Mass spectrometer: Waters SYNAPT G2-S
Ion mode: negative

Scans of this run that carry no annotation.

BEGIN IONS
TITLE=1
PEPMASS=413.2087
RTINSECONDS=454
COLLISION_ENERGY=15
113.0215 73
133.0626 73
139.0405 39
146.9209 41
148.9198 37
150.9330 39
165.1253 100
206.8267 54
255.2639 37
261.2211 71
278.8361 37
282.1465 100
300.9015 34
301.1717 54
327.0938 46
335.0874 56
345.1499 98
349.0277 49
367.1749 68
367.2083 54
367.2376 68
368.8523 49
400.1165 73
413.2091 54
END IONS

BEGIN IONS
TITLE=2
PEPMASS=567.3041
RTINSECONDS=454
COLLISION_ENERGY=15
142.8853 41
197.1506 30
249.8581 25
257.1461 25
268.9293 25
283.0822 41
291.0228 69
300.9034 57
309.0352 48
316.3830 31
349.2687 30
390.2648 30
391.1834 28
416.7498 39
433.2575 51
447.1177 38
453.2609 36
460.7245 49
476.1891 34
491.2766 38
500.2033 49
508.1654 34
520.8721 49
521.1935 33
521.3465 31
522.0724 43
523.2803 67
567.3071 100
END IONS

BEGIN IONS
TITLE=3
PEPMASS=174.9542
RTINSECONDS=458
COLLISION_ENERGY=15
114.0167 60
116.9285 91
119.0514 42
137.9359 76
146.9569 100
159.8866 91
END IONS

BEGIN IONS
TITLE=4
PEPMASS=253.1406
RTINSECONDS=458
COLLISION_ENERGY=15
115.0766 100
115.9412 60
167.8577 54
179.1464 74
193.1536 97
195.1755 64
END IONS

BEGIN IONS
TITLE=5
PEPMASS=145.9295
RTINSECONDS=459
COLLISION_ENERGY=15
55.9055 100
END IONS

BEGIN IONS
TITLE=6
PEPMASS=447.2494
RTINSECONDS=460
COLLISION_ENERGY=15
113.0206 31
113.8932 29
116.9294 100
127.0750 26
148.9004 48
196.9091 26
242.1358 49
247.8174 25
248.9044 34
253.1607 42
256.0809 34
274.8744 28
286.8394 29
299.1982 37
330.0822 26
335.8277 37
342.1147 31
375.1512 35
379.0780 45
381.2179 71
385.2319 45
385.2474 37
385.2586 32
402.2891 31
403.2751 32
404.3138 40
429.2483 32
431.1889 49
END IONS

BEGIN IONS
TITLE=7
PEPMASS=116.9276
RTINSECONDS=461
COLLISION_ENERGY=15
59.9908 49
78.0298 42
95.0358 65
99.9266 100
100.9254 51
101.9284 42
116.9254 77
END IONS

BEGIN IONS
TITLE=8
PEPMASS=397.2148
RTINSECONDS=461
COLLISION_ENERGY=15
87.0323 66
93.1304 34
96.9604 48
99.9244 32
102.9340 43
112.9827 43
113.0230 52
163.9966 27
174.8816 62
214.9872 27
221.1484 27
221.1919 45
222.1553 45
230.0762 27
265.1487 100
289.1761 48
311.1560 80
328.2313 34
351.2109 36
354.0838 32
357.9297 39
380.2090 32
397.2115 98
END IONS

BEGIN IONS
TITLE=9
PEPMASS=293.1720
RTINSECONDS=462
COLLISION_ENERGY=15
96.9586 100
116.9264 29
150.0177 41
180.9069 23
186.8762 33
188.1056 40
191.1469 27
215.2670 66
221.0412 24
229.9627 21
236.0993 34
253.1785 43
276.8164 46
293.1719 68
END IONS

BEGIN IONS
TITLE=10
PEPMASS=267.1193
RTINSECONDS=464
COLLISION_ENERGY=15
107.0495 7
163.1100 12
177.1270 8
179.1419 81
180.1449 17
211.1703 3
223.1309 100
224.1351 20
244.0757 3
END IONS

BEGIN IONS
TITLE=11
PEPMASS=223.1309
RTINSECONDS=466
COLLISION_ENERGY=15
79.9575 100
195.0810 52
212.7935 38
END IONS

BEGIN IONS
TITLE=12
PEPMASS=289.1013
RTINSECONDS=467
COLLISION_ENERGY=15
92.9728 46
96.9610 100
99.9274 89
103.9270 37
150.1024 50
151.9221 63
192.1147 59
199.7960 76
208.8609 43
209.8699 41
226.8657 57
245.0631 63
249.1872 35
END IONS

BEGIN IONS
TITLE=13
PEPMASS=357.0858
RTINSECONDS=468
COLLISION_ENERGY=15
163.0567 44
171.1028 56
206.8506 44
207.8454 44
207.8548 44
219.1126 65
229.1075 44
241.0402 62
245.8545 82
249.1529 62
259.0829 56
274.0669 47
290.7582 56
290.8072 47
293.1609 65
293.1794 59
294.7935 50
311.2176 94
311.2549 62
314.2399 100
338.8232 53
343.2036 62
END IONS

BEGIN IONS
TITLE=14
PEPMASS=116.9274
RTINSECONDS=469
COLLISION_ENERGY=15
57.0143 13
59.9351 14
61.9724 14
73.9191 13
81.8866 28
88.1050 15
99.9253 100
100.9273 10
101.9287 14
102.0818 13
116.9280 40
END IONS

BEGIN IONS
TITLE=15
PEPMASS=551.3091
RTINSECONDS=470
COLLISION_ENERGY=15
151.0382 62
152.8917 29
167.8676 38
175.0289 41
210.8164 36
223.1650 48
242.8712 46
248.9583 34
253.9131 38
282.2659 36
287.1635 36
290.8751 45
293.1685 43
312.9003 36
319.1923 29
347.7472 36
365.2961 68
404.0149 30
417.2395 48
440.2057 48
479.2659 36
485.1949 57
485.2632 39
488.3004 38
489.2938 52
493.2769 66
507.3175 34
551.3170 100
END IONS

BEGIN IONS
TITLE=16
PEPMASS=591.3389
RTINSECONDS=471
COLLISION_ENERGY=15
116.9281 83
124.1141 77
146.9612 43
188.8261 38
224.0308 45
238.9790 50
274.8768 43
293.1720 52
301.8708 45
303.8079 38
306.7236 40
307.1175 52
319.8315 90
347.7877 67
355.7303 43
367.1160 100
426.1825 98
443.7574 50
469.2884 40
489.2190 70
524.2817 70
525.2720 58
544.9773 50
549.2950 55
591.3436 50
END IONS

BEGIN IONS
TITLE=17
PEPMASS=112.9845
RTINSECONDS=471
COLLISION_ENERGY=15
99.9270 100
END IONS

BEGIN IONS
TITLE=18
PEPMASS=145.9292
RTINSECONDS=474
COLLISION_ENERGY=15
62.2464 100
76.0965 30
76.6753 21
100.9332 24
116.0725 26
END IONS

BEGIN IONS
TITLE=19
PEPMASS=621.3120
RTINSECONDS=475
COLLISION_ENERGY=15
169.0082 100
180.9761 82
200.9162 56
212.7581 49
220.9196 54
237.1072 67
246.1703 62
287.8195 41
308.7907 36
308.8924 67
319.7861 56
326.9261 36
332.8356 38
357.0885 51
361.2254 69
379.7743 59
418.2227 38
445.3230 56
450.7557 36
454.9419 38
456.0787 56
463.7981 36
485.2843 62
548.9351 36
550.4016 38
555.2629 77
576.8381 79
END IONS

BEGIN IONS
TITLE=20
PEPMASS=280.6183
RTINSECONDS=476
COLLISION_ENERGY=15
96.9613 100
98.9542 27
100.0158 30
169.0085 48
184.0180 44
197.0541 23
209.0220 47
213.0105 50
267.0765 48
END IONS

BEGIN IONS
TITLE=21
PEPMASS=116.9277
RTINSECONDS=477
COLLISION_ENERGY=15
53.9323 19
60.0612 20
65.9052 25
74.9059 31
78.8833 16
84.0180 33
99.9245 77
100.9244 20
113.1424 35
116.9274 100
END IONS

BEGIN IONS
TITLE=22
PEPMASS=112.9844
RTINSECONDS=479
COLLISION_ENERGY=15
84.2541 87
99.0179 73
100.2985 100
100.8103 60
END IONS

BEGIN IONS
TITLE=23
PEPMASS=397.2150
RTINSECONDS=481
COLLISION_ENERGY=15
67.0181 50
86.9042 48
104.9286 91
104.9328 62
127.0204 40
173.8666 43
187.0068 100
195.1374 45
209.1163 43
216.8368 38
223.1734 38
281.0852 90
286.8449 40
331.1308 43
352.0728 85
397.2139 95
END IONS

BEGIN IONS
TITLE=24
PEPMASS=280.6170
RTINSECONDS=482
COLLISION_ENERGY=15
108.9891 35
149.9053 21
159.8907 100
163.0401 50
174.8925 50
190.9895 26
198.0774 21
235.0750 34
247.0217 69
END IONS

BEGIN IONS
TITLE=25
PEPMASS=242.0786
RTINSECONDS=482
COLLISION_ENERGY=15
150.9107 61
151.8979 68
152.9150 54
155.8571 75
165.0556 100
169.0650 93
END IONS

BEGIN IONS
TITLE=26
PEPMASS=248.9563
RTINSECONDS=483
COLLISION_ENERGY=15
72.0875 68
150.0606 61
206.1649 100
228.8317 57
END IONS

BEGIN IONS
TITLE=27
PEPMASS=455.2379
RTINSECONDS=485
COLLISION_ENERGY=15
51.0358 1
79.9565 1
79.9603 1
88.0756 2
96.9601 2
113.9837 1
178.9164 1
193.9102 1
199.8503 1
213.0776 1
252.8022 1
267.0088 1
294.1122 1
306.3564 1
317.3760 1
322.1234 2
332.3718 2
336.3584 1
342.1006 1
349.9089 1
357.2738 1
374.1657 1
374.9992 1
403.7086 1
416.7808 1
436.8870 2
451.7671 1
455.2379 100
END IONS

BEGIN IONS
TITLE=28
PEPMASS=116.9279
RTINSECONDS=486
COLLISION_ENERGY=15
99.9235 49
100.9256 100
101.9230 42
101.9285 24
116.9282 83
END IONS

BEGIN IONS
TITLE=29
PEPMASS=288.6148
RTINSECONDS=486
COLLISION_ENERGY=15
79.9564 94
80.9663 90
99.9261 54
100.9475 74
124.0074 42
129.0011 74
191.8638 34
199.8475 30
226.8736 34
229.1137 60
233.0683 100
263.0672 36
END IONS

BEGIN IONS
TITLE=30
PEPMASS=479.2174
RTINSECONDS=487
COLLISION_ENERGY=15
71.0151 42
113.0231 69
116.9284 47
160.8629 47
160.8833 35
186.8676 38
197.8669 27
206.8945 96
208.8357 36
217.8786 40
230.8277 47
231.0392 38
255.2296 27
259.2015 36
303.1899 100
304.1945 64
334.7534 29
371.2705 71
375.2521 51
413.2494 36
479.2195 86
END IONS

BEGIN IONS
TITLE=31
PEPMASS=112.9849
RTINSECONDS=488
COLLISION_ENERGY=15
99.9244 100
END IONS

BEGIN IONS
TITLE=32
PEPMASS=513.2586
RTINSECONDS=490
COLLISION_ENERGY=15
75.0066 15
84.0220 26
142.0065 10
148.9405 6
186.9297 9
228.8954 10
236.8369 11
241.8266 6
256.8163 8
284.7972 6
289.0506 6
325.1832 11
329.2069 11
330.9128 6
332.9719 6
346.3539 7
366.7096 17
375.2363 7
377.2296 14
387.6818 6
402.1140 8
446.2813 8
447.2280 100
447.4630 18
448.2332 10
455.2300 12
469.2450 9
513.2581 45
END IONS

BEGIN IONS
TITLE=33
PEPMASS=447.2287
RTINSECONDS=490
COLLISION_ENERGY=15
71.0142 5
75.0077 7
113.0241 2
157.0082 5
171.0486 4
193.0313 3
206.0861 3
228.7908 3
243.1678 4
254.1701 5
265.8241 3
267.2588 6
275.2305 8
324.0615 2
336.0927 4
355.7576 3
366.1366 3
406.7515 5
429.2152 3
447.2302 100
END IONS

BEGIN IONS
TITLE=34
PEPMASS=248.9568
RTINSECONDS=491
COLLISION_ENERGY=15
75.4857 79
99.9235 100
194.0741 52
END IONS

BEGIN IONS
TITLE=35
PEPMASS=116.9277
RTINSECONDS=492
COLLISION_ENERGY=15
67.0003 6
80.9474 8
87.8714 8
99.9243 100
101.9230 18
116.9253 20
116.9293 32
END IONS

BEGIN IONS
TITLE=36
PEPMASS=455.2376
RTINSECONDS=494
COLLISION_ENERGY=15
96.9593 19
97.9260 8
112.9857 5
132.9070 4
174.0506 8
200.8571 8
206.8965 7
208.8463 6
214.8587 10
228.8530 6
253.1172 4
257.1433 8
264.1034 12
264.1304 7
267.9290 5
280.1379 5
280.8410 4
283.2278 5
285.1077 4
298.9734 4
313.2361 4
314.8111 4
354.8713 5
391.2473 5
391.2806 12
392.0323 8
412.8533 5
455.2362 100
END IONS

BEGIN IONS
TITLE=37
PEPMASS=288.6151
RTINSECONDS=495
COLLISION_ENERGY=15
96.9603 100
97.0918 16
140.8182 17
149.8958 13
156.8671 13
189.1625 19
220.9968 18
228.9888 29
END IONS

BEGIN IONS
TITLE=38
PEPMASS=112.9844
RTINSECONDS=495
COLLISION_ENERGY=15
99.9239 100
END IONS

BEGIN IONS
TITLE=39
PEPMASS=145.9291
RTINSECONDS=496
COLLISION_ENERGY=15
55.6625 100
101.9316 90
END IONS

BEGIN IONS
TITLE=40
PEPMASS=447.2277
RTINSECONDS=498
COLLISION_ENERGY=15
83.0148 45
105.1392 41
152.9165 25
155.9086 32
164.0501 21
167.0330 33
217.8419 18
220.1741 33
229.7948 22
232.8243 17
246.9963 22
294.8060 26
312.7411 26
361.0860 18
365.1237 23
381.2221 21
381.3482 22
381.4266 28
400.7312 44
406.8651 24
443.8684 33
447.2307 100
END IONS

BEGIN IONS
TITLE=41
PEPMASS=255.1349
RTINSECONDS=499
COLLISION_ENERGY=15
102.9474 43
116.9257 22
116.9324 100
134.0755 74
150.0948 37
150.9039 21
165.8597 22
167.8591 24
190.8482 31
248.9750 21
255.1337 28
END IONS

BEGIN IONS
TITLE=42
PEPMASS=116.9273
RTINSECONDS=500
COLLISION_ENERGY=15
85.8762 36
99.9266 100
100.9265 12
102.0914 11
102.9361 24
116.9272 27
END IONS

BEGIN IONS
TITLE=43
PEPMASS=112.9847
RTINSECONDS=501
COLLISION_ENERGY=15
83.9302 35
97.9295 24
99.9236 100
102.0508 27
END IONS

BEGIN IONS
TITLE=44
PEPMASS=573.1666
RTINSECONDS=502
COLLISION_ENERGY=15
69.9222 12
100.9331 12
112.9825 13
113.9878 15
148.9965 13
169.9529 15
190.9263 14
190.9925 13
213.0108 39
254.8196 17
275.0035 14
331.8647 15
354.7898 14
375.7316 32
377.2585 68
377.7800 14
416.2005 15
423.1076 12
425.2259 23
426.8925 15
438.7476 17
449.2367 18
450.2522 20
479.1889 73
509.1951 17
510.2054 40
553.3715 15
573.1653 100
END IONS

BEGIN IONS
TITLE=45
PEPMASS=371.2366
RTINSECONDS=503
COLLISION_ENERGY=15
102.9487 73
102.9579 46
115.8763 63
116.9272 56
120.0341 56
144.9259 43
145.9146 95
169.0607 39
197.8539 71
218.8494 93
299.2537 100
305.1994 39
315.2508 34
END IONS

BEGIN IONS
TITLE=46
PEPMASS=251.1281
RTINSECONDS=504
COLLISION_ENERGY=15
96.9585 97
99.9255 84
100.9328 81
144.9036 100
END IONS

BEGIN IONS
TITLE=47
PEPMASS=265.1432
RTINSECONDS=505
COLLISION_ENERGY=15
70.9580 10
82.0379 20
95.9523 10
96.9595 100
98.9012 10
98.9640 26
109.0395 29
114.9950 29
116.9277 13
120.9426 16
125.1470 22
138.9830 16
145.0500 12
145.8970 10
151.1940 13
175.1656 13
188.0701 18
188.8983 10
197.8119 10
208.0724 15
226.2095 19
226.9083 19
235.2059 19
260.1184 10
265.1417 83
END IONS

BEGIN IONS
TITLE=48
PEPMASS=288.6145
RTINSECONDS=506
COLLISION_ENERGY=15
72.9920 78
97.9459 42
128.0094 42
158.9342 40
196.9140 67
210.0345 100
229.0383 53
261.0727 47
270.2173 87
END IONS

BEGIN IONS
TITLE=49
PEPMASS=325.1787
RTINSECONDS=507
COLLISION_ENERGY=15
119.0532 28
146.9382 9
148.9415 5
151.0746 5
159.1638 6
166.0473 5
183.0080 44
183.0154 14
184.0093 12
184.0147 6
189.9968 10
194.0319 7
196.0235 4
197.0226 8
200.8571 8
214.8585 7
216.8340 5
220.8559 4
243.0568 5
253.1785 6
258.0981 5
265.0167 5
269.0481 12
325.1770 100
END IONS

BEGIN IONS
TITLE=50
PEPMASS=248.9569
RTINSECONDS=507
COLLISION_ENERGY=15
96.9613 100
150.9348 67
166.8663 63
END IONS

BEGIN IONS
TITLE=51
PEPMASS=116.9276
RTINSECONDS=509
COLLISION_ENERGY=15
55.9951 35
57.0623 41
61.9311 37
68.0849 44
99.9243 100
99.9285 53
100.9290 40
116.9290 31
END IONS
